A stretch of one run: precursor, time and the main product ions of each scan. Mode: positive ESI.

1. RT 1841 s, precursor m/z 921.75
902.7291 <14.9>; 874.7449 <16.7>; 861.5031 <100.0>; 847.2991 <18.8>; 839.2417 <17.4>; 836.6092 <8.2>; 829.1661 <10.6>; 801.6906 <46.8>; 791.7075 <8.8>; 785.7211 <13.0>; 721.4919 <13.0>; 687.2555 <8.9>; 648.9567 <24.8>; 642.4736 <15.9>; 639.3674 <72.1>; 638.4675 <22.3>; 625.5339 <10.3>; 624.6447 <14.6>; 591.7011 <9.8>; 539.8377 <12.8>; 497.5792 <11.7>; 494.4164 <9.0>

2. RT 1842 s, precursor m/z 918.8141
887.7274 <37.1>; 882.6122 <100.0>; 875.4459 <20.4>; 872.5266 <22.8>; 871.6748 <81.0>; 850.7786 <23.1>; 798.4003 <37.8>; 792.9182 <55.2>; 782.7960 <11.0>; 767.3992 <43.2>; 766.6878 <88.3>; 749.5709 <34.5>; 661.5194 <34.0>; 647.0648 <18.2>; 635.6425 <9.4>; 619.6223 <22.6>; 616.8393 <15.1>; 578.3981 <38.1>; 527.7844 <24.5>; 380.3620 <11.6>; 322.2856 <17.8>

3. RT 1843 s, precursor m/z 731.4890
713.6797 <21.3>; 704.4670 <15.7>; 698.8312 <15.7>; 696.4621 <18.6>; 687.4490 <12.1>; 684.5954 <30.1>; 673.2572 <21.9>; 671.5209 <100.0>; 663.3879 <37.7>; 662.8112 <63.4>; 661.4346 <11.1>; 649.5023 <12.3>; 629.5734 <26.1>; 615.3343 <28.9>; 607.6161 <19.2>; 595.0897 <39.9>; 581.4835 <11.8>; 564.2001 <9.7>; 492.0776 <13.2>; 477.0375 <12.7>; 473.7970 <19.4>; 455.4267 <11.5>; 447.4996 <10.5>; 443.5111 <17.4>; 435.5310 <12.7>; 406.0634 <40.5>; 332.1998 <14.1>; 307.2242 <17.5>

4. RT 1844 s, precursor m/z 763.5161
745.1422 <39.7>; 721.0093 <15.7>; 717.6727 <48.2>; 709.6864 <22.9>; 705.4624 <16.2>; 703.1926 <85.9>; 695.3989 <34.2>; 694.6498 <41.1>; 689.4572 <8.9>; 657.1204 <29.2>; 643.8533 <13.4>; 627.3408 <28.8>; 626.8307 <7.3>; 625.9255 <21.1>; 605.6611 <23.2>; 604.4879 <38.1>; 600.1619 <27.7>; 588.6743 <12.5>; 581.3696 <9.7>; 559.2604 <17.6>; 506.3377 <11.9>; 505.4507 <8.1>; 473.3386 <8.9>; 463.4752 <15.9>; 451.3872 <13.4>; 431.3041 <14.3>; 420.9008 <24.5>; 393.2718 <100.0>

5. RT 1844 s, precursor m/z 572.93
436.7858 <5.1>; 318.8912 <100.0>; 317.8972 <19.2>; 316.8658 <36.1>

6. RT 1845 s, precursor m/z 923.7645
642.5854 <4.6>; 641.4825 <100.0>; 640.3188 <4.2>; 639.5731 <55.5>; 627.3424 <5.1>; 613.6487 <5.4>; 319.2203 <16.9>

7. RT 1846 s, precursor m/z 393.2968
379.9357 <10.2>; 376.3495 <11.1>; 353.2547 <14.1>; 349.1336 <16.3>; 347.7389 <4.6>; 343.0915 <6.3>; 340.9752 <7.6>; 338.3100 <9.3>; 335.0321 <7.3>; 332.2689 <11.2>; 322.3505 <12.8>; 312.3360 <19.0>; 311.3619 <5.3>; 310.0473 <16.8>; 300.0964 <5.7>; 297.1865 <20.1>; 282.2337 <99.7>; 281.0101 <100.0>; 278.8844 <19.6>; 277.1361 <10.9>; 262.0415 <4.4>; 258.8990 <10.3>; 249.2806 <11.1>; 221.9572 <6.0>; 215.9617 <6.6>; 159.9218 <8.1>; 134.0702 <11.9>

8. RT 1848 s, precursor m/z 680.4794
664.5933 <48.5>; 664.0064 <77.3>; 663.4310 <52.2>; 649.6562 <15.8>; 644.5606 <15.1>; 638.3868 <24.3>; 625.4954 <25.6>; 622.3902 <19.6>; 621.2485 <100.0>; 612.6466 <32.2>; 599.1215 <16.6>; 598.5364 <24.0>; 597.4482 <15.0>; 572.7349 <39.9>; 566.1517 <69.4>; 554.5554 <29.1>; 534.6364 <18.3>; 497.1973 <14.4>; 480.4312 <21.0>; 470.9950 <15.6>; 470.3225 <18.8>; 438.1324 <10.9>; 403.3184 <14.5>; 395.1207 <12.6>; 363.0795 <21.0>; 323.3868 <18.4>; 319.1529 <20.0>; 227.0880 <17.3>

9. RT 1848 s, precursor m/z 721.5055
703.5983 <6.8>; 697.0876 <11.6>; 683.2531 <5.0>; 675.5532 <10.8>; 675.0186 <9.1>; 661.3766 <100.0>; 655.3116 <10.7>; 652.7605 <16.5>; 639.5554 <18.7>; 636.1738 <29.0>; 635.5142 <12.9>; 601.3131 <12.9>; 599.5319 <4.3>; 596.0766 <14.5>; 584.8054 <43.9>; 516.9824 <6.5>; 484.7679 <9.2>; 473.9078 <19.2>; 448.7079 <6.4>; 437.0024 <4.7>; 393.4525 <9.1>; 387.3218 <13.1>; 297.0418 <4.6>

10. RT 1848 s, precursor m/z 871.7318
668.6125 <4.1>; 615.3468 <100.0>; 614.5350 <13.8>; 551.6843 <6.2>; 320.9239 <5.6>

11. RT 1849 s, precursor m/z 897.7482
853.7883 <5.9>; 839.5317 <4.5>; 831.5876 <6.5>; 779.3168 <6.9>; 694.8867 <4.9>; 685.5103 <5.1>; 643.6533 <11.2>; 642.4999 <100.0>; 641.3869 <50.8>; 637.5034 <4.4>; 620.2972 <4.6>; 616.4388 <37.4>; 615.6187 <19.6>; 614.5133 <33.2>; 613.6871 <12.8>; 602.4749 <6.3>; 600.3578 <13.3>; 580.7269 <4.8>; 503.0134 <4.1>; 439.0836 <4.3>; 321.1177 <10.7>; 320.3205 <14.2>; 318.9371 <19.8>

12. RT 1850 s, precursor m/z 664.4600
608.2928 <100.0>; 607.2762 <44.2>; 604.3474 <4.1>; 552.1302 <52.5>; 551.1577 <21.7>

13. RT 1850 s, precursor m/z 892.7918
875.8635 <37.1>; 874.7748 <6.7>; 858.1151 <11.3>; 857.2415 <18.3>; 847.7258 <4.8>; 847.1812 <18.4>; 835.1600 <7.3>; 833.5493 <100.0>; 825.1567 <34.3>; 819.6299 <9.6>; 808.5334 <28.3>; 788.6830 <18.0>; 757.2817 <14.4>; 756.7402 <25.5>; 748.4517 <12.7>; 703.9478 <9.6>; 672.7985 <6.8>; 636.4495 <7.7>; 608.8652 <7.2>; 601.6727 <14.1>; 579.7551 <12.4>; 495.3659 <5.7>; 354.9957 <8.0>; 312.3284 <10.2>

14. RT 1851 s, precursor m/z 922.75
904.4184 <7.6>; 861.6791 <5.0>; 786.5620 <4.4>; 718.6090 <6.2>; 666.2277 <4.2>; 650.3965 <8.2>; 639.4935 <100.0>; 413.1544 <5.0>; 319.1921 <25.1>

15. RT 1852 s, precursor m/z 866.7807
808.5920 <8.9>; 806.8675 <12.5>; 806.1928 <100.0>; 760.8200 <12.7>; 749.7361 <17.4>; 748.3593 <26.1>; 746.4532 <27.6>; 740.6124 <9.3>; 730.8830 <18.2>; 656.7269 <15.2>; 626.4295 <13.7>; 609.1124 <33.3>; 601.3486 <14.9>; 593.3026 <18.4>; 577.5301 <13.0>; 551.9512 <9.2>; 551.0323 <7.0>; 543.2600 <14.0>; 463.5109 <11.7>; 457.4007 <12.5>; 394.2930 <9.8>; 354.2889 <5.5>

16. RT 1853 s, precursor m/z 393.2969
281.1779 <100.0>

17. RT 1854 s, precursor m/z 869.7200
850.5475 <35.3>; 832.8359 <25.4>; 811.1057 <17.5>; 787.8482 <37.9>; 749.4078 <18.1>; 689.5558 <23.6>; 627.4896 <14.2>; 613.4643 <100.0>; 571.9478 <17.4>; 537.2261 <19.7>; 514.7311 <15.4>; 512.7844 <22.6>; 319.0058 <32.1>

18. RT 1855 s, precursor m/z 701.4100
683.5881 <11.6>; 683.0865 <56.0>; 669.2930 <14.8>; 664.3462 <24.1>; 657.5789 <62.5>; 654.8743 <42.8>; 633.7177 <100.0>; 632.6176 <27.8>; 619.5858 <10.3>; 618.2930 <13.9>; 589.0784 <11.3>; 588.4493 <13.3>; 586.2068 <8.1>; 581.4523 <12.3>; 572.8869 <20.7>; 563.8627 <14.5>; 559.2899 <13.1>; 555.2531 <25.1>; 534.3608 <9.1>; 533.5084 <22.1>; 529.4023 <14.7>; 515.8011 <22.9>; 492.3089 <59.9>; 483.2262 <29.7>; 475.3397 <25.4>; 474.5476 <35.8>; 434.8979 <15.3>; 299.2814 <8.9>

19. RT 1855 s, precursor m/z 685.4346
669.1926 <69.8>; 668.0809 <72.4>; 658.4249 <78.4>; 651.0221 <82.5>; 643.6020 <100.0>; 640.9815 <38.0>; 632.2032 <32.6>; 629.4835 <86.6>; 627.1169 <55.8>; 624.2686 <48.2>; 618.7810 <80.7>; 604.5853 <40.5>; 571.0790 <60.6>; 567.0629 <44.0>; 559.0267 <66.8>; 529.5765 <96.6>; 509.1713 <30.6>; 501.3700 <36.7>; 500.8449 <34.4>; 498.1438 <31.6>; 482.4234 <47.8>; 471.4980 <30.0>; 461.6608 <44.2>; 399.3179 <31.3>; 380.1169 <41.3>; 363.8192 <46.7>; 356.1854 <37.4>; 349.3889 <30.6>

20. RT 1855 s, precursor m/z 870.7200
830.8427 <8.2>; 802.8109 <4.1>; 706.6707 <5.6>; 614.6865 <6.4>; 613.5378 <100.0>; 598.6547 <7.3>; 586.5909 <5.0>; 319.2704 <41.7>

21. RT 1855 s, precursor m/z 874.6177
862.9656 <13.2>; 829.4155 <83.5>; 828.2095 <12.1>; 820.2520 <36.7>; 817.2870 <45.4>; 815.7200 <100.0>; 807.2351 <45.2>; 806.4861 <81.4>; 739.0721 <36.9>; 738.4874 <58.3>; 703.2252 <9.2>; 678.4167 <6.1>; 660.5297 <13.2>; 620.7842 <5.5>; 618.3904 <8.9>; 617.1908 <9.9>; 614.7500 <5.7>; 577.3737 <6.2>; 575.5759 <20.6>; 563.4744 <23.4>; 557.4171 <13.9>; 452.9428 <10.5>; 354.2500 <4.4>; 307.1478 <18.7>

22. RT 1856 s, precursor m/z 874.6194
787.8659 <10.2>; 768.5330 <16.9>; 758.4127 <97.5>; 748.5786 <52.7>; 738.4572 <24.0>; 736.9264 <40.4>; 691.5891 <27.0>; 648.4982 <50.2>; 617.9641 <84.0>; 616.3990 <100.0>; 595.8416 <55.8>; 595.2150 <13.2>; 591.6998 <23.1>; 559.5489 <10.7>; 505.2164 <13.8>; 464.0576 <39.7>; 384.1208 <8.4>

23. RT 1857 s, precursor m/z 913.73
895.4370 <11.8>; 844.7020 <4.0>; 839.6756 <5.0>; 797.8812 <8.2>; 783.4885 <14.9>; 776.7675 <6.2>; 737.5124 <4.8>; 725.3470 <8.5>; 697.9193 <6.8>; 665.4477 <5.3>; 657.5179 <27.5>; 656.4791 <100.0>; 655.7255 <18.9>; 630.5641 <15.1>; 616.4857 <30.0>; 615.4356 <61.4>; 614.5047 <53.4>; 613.6117 <21.1>; 513.3546 <13.8>; 385.9219 <5.1>; 357.2594 <4.1>; 321.3414 <11.2>

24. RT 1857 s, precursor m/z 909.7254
893.0031 <11.7>; 866.3336 <6.2>; 850.6984 <7.4>; 850.1459 <6.8>; 790.0694 <4.3>; 782.4772 <8.9>; 653.5031 <60.7>; 652.5103 <5.5>; 627.3571 <28.8>; 626.5284 <4.9>; 625.8975 <6.1>; 625.3750 <25.8>; 614.6302 <17.8>; 613.4157 <100.0>; 605.6295 <4.1>; 603.6099 <4.7>; 526.2458 <8.0>; 431.0851 <4.6>

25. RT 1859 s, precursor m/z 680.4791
663.3989 <100.0>; 652.6161 <5.6>; 644.2839 <7.0>; 634.0088 <36.0>; 622.4327 <14.2>; 621.4584 <21.8>; 620.3975 <56.7>; 619.6232 <8.7>; 618.9526 <5.2>; 616.7928 <5.4>; 614.2900 <22.7>; 599.2133 <21.8>; 598.2040 <6.1>; 596.8732 <4.5>; 594.2541 <14.1>; 583.0071 <10.2>; 564.2896 <4.8>; 562.5328 <22.0>; 561.2425 <8.3>; 560.3023 <11.8>; 539.7527 <7.6>; 533.5342 <5.1>; 510.4014 <17.3>; 492.4476 <6.3>; 477.1552 <7.6>; 417.2122 <6.9>; 408.8716 <10.6>; 355.2545 <11.8>

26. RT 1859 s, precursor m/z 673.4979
655.5234 <19.1>; 654.9453 <25.3>; 650.0790 <22.5>; 645.3883 <12.7>; 629.2556 <20.0>; 627.6934 <15.6>; 613.2700 <24.8>; 610.2814 <17.5>; 604.7625 <12.0>; 601.5378 <7.0>; 587.5175 <9.4>; 585.8127 <15.3>; 546.5003 <32.9>; 532.3168 <18.4>; 530.2953 <11.9>; 521.4092 <11.7>; 501.3486 <9.8>; 476.5175 <10.9>; 474.1245 <15.4>; 470.3709 <13.5>; 417.0067 <6.6>; 377.1839 <12.3>; 376.2554 <24.5>; 375.2897 <100.0>; 321.2519 <18.1>; 319.0804 <78.4>; 303.0966 <12.2>; 231.7823 <5.8>

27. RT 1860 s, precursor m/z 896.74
760.7396 <5.1>; 659.5202 <4.3>; 639.4066 <100.0>; 613.4445 <51.1>; 599.0596 <5.2>; 319.2034 <30.7>

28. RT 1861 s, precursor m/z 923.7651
907.7162 <5.7>; 897.7640 <4.2>; 880.1875 <8.6>; 865.3171 <15.1>; 857.7333 <6.7>; 788.5705 <11.5>; 642.5096 <100.0>; 641.5331 <41.1>; 640.4868 <84.4>; 639.4219 <26.4>; 628.6393 <6.4>; 627.9106 <4.6>; 322.0999 <4.1>; 320.2974 <15.2>; 319.2863 <18.4>; 307.1029 <5.7>

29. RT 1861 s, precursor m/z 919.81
902.1425 <14.7>; 865.7000 <12.1>; 859.6356 <100.0>; 859.0170 <17.0>; 845.3328 <31.3>; 816.8674 <5.9>; 799.3698 <6.3>; 782.5288 <15.5>; 769.7444 <11.5>; 714.8384 <17.4>; 709.6121 <5.6>; 661.4598 <8.6>; 646.7032 <23.5>; 639.5330 <10.9>; 637.4551 <4.6>; 634.6005 <11.0>; 619.4488 <8.1>; 603.4470 <9.1>; 591.4985 <5.7>; 493.2761 <4.6>; 477.4637 <11.5>; 409.1149 <23.6>; 369.1538 <11.4>; 335.3070 <13.3>; 319.2874 <7.1>

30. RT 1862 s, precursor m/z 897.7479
642.5992 <17.8>; 641.4783 <100.0>; 640.5151 <7.0>; 616.3832 <4.5>; 615.4592 <33.4>; 614.4382 <7.3>; 613.5082 <20.1>; 599.5192 <9.1>; 321.3214 <19.0>; 319.2517 <16.8>

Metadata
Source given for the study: sea water
Acquired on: TSQ Vantage (Thermo Scientific)
This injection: setting: coastal bay, surface water; method: reverse phase LC, TSQ Vantage SRM, ESI; material: surface seawater
Project: MetaboLights MTBLS293 - GNPS Metabolites from surface seawater collected in Narragansett Bay
